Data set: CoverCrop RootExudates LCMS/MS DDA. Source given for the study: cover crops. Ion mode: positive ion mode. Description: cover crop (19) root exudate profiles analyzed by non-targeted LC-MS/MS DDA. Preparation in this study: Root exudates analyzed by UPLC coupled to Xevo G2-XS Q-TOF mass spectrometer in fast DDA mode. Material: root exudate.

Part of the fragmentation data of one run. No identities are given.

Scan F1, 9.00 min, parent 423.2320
99.0745 ... 4.7
135.0880 ... 4.2
197.0131 ... 4.7
225.1659 ... 4.2
234.2434 ... 12.7
264.2278 ... 4.9
271.0592 ... 4.2
271.0830 ... 80.2
280.0146 ... 9.6
342.2810 ... 5.4
377.3246 ... 4.5
382.1889 ... 4.4
383.2086 ... 100.0

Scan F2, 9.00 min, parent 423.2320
84.0808 ... 4.4
271.0805 ... 100.0
383.1825 ... 5.4
383.2046 ... 33.8
383.2219 ... 15.0

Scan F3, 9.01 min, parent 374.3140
105.0747 ... 8.6
121.1035 ... 12.5
133.0630 ... 100.0
133.0703 ... 82.1
134.0731 ... 25.4
137.0719 ... 5.8
155.0771 ... 8.4
214.1155 ... 7.3
226.0535 ... 15.1
243.2959 ... 7.3
273.1745 ... 5.6
274.0966 ... 6.5
274.1320 ... 5.6
302.1005 ... 8.4
305.3517 ... 7.5
320.1578 ... 9.1
330.2434 ... 6.7
345.0997 ... 5.6

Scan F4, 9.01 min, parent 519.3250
104.1114 ... 21.5
147.1140 ... 22.4
179.1154 ... 31.7
184.0707 ... 31.7
211.0581 ... 19.0
219.1392 ... 22.8
223.0721 ... 18.4
228.0310 ... 20.3
234.1787 ... 20.3
287.0859 ... 24.1
351.1462 ... 59.6
384.8231 ... 20.3
392.2041 ... 17.7
419.2457 ... 19.0
425.7818 ... 28.5
461.0858 ... 17.7
501.2456 ... 29.1
519.3190 ... 100.0

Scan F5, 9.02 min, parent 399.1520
283.2621 ... 11.4
296.2960 ... 100.0
297.2999 ... 10.9

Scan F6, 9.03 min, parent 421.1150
126.0519 ... 27.0
143.0845 ... 15.2
149.0245 ... 28.1
207.1314 ... 45.0
222.1572 ... 16.9
233.1180 ... 22.5
252.0574 ... 20.2
252.1207 ... 21.4
307.0901 ... 27.0
310.1440 ... 19.7
318.2779 ... 36.6
335.2033 ... 22.5
340.1317 ... 41.6
363.3239 ... 79.1
363.3407 ... 100.0
363.3589 ... 34.5
364.3405 ... 29.8
379.2304 ... 20.8

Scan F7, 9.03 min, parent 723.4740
125.0314 ... 40.7
134.0924 ... 44.1
251.1248 ... 42.4
335.1183 ... 42.4
357.1581 ... 91.6
397.1831 ... 47.5
434.0893 ... 89.8
457.2964 ... 86.5
459.3705 ... 57.6
480.0700 ... 44.1
482.2108 ... 64.4
498.7657 ... 42.4
554.3131 ... 42.4
557.2676 ... 49.2
601.0585 ... 100.0
626.6131 ... 54.3
636.7932 ... 47.5
641.9258 ... 49.2

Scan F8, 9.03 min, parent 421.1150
101.0632 ... 19.8
122.1002 ... 18.8
126.0572 ... 33.2
153.0973 ... 16.1
193.1234 ... 16.1
221.0446 ... 17.7
240.2302 ... 20.3
276.9876 ... 17.7
280.2215 ... 22.4
296.3030 ... 18.8
297.1768 ... 27.1
318.2700 ... 45.5
318.2820 ... 78.5
335.1976 ... 16.7
363.3349 ... 100.0
381.1883 ... 23.9
381.2013 ... 20.8
381.2224 ... 34.9

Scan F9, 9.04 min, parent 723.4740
265.1097 ... 5.0
266.8733 ... 3.9
352.2271 ... 3.7
383.2070 ... 3.3
389.0947 ... 4.5
412.9818 ... 3.5
440.2448 ... 11.2
493.1128 ... 7.6
502.2296 ... 4.0
502.2740 ... 8.6
525.3991 ... 3.5
557.1642 ... 5.3
623.7935 ... 3.7
631.4219 ... 5.0
679.2667 ... 4.0
714.5682 ... 3.7
719.2202 ... 4.3
723.4762 ... 100.0

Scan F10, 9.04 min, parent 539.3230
111.0879 ... 6.1
153.1102 ... 4.8
161.0588 ... 15.0
164.1181 ... 4.5
217.1205 ... 31.2
233.1936 ... 6.7
242.1511 ... 7.9
251.1705 ... 15.2
259.1400 ... 4.1
273.1812 ... 100.0
289.1491 ... 5.2
327.1167 ... 4.7
344.2666 ... 4.2
367.2214 ... 4.1
376.2747 ... 6.6
458.3171 ... 5.4
458.3393 ... 8.6
502.3473 ... 4.4

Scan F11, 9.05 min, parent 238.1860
81.0746 ... 55.5
95.0206 ... 47.6
98.0708 ... 38.1
99.0798 ... 52.4
152.1213 ... 81.0
165.0702 ... 41.3
166.9991 ... 42.9
174.0239 ... 38.1
177.0558 ... 38.1
181.0845 ... 38.1
195.1077 ... 69.1
197.1369 ... 54.0
208.0912 ... 39.7
208.1162 ... 92.1
221.1864 ... 39.7
222.1266 ... 100.0
223.0699 ... 60.3
223.1112 ... 52.4

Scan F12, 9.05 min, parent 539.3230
107.0510 ... 4.4
157.0944 ... 8.9
161.0520 ... 5.3
161.0587 ... 5.1
209.1208 ... 5.2
217.1233 ... 19.7
273.1835 ... 100.0
275.1718 ... 4.7
299.2065 ... 5.2
346.1635 ... 5.8
356.2516 ... 14.1
365.2814 ... 4.6
389.8151 ... 5.2
400.2531 ... 5.7
422.6964 ... 4.6
499.2554 ... 4.4
511.2084 ... 5.0
539.3285 ... 18.8
